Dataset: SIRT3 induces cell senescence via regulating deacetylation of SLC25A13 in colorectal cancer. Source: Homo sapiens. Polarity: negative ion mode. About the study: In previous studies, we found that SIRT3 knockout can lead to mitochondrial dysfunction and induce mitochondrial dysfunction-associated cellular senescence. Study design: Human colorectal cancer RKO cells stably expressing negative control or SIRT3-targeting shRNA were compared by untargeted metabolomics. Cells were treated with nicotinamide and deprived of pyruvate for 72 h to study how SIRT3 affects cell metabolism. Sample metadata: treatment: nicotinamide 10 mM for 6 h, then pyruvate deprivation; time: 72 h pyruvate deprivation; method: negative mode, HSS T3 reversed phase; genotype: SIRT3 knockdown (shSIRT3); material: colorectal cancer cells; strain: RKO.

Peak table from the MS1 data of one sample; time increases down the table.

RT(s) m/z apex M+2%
502 589.1620 3.8e5 -
502 126.0542 3.5e5 -
502 307.1288 2.8e5 -
502 101.0589 2.7e5 -
502 399.1521 2.6e5 -
502 185.0552 1.7e5 -
503 457.1131 2.1e6 -
503 273.0329 1.3e6 -
503 689.3097 4.2e5 -
503 659.2506 3.7e5 -
503 588.2138 3.6e5 -
504 342.1656 8.3e5 -
504 197.9008 4.0e5 -
504 303.0644 3.4e5 -
504 187.0602 2.7e5 -
504 406.1608 2.5e5 -
505 462.1537 3.4e5 -
505 533.1360 2.7e5 -
505 837.0582 2.5e5 -
505 243.1702 2.4e5 -
505 531.1749 2.2e5 -
506 222.0758 1.5e6 -
506 273.0540 8.0e5 -
506 380.0737 7.1e5 -
506 163.0383 5.5e5 -
506 280.9742 5.2e5 -
506 135.0433 5.2e5 -
506 313.0979 5.1e5 -
506 249.0368 4.3e5 -
506 325.9718 4.2e5 -
506 192.0320 4.0e5 -
506 501.1642 3.3e5 -
506 154.0604 2.8e5 -
506 372.2127 2.6e5 -
506 199.0709 1.8e5 -
507 438.1242 1.9e6 -
507 411.1060 1.0e6 -
507 271.1653 1.0e6 -
507 368.0193 4.6e5 -
507 202.0164 3.3e5 -
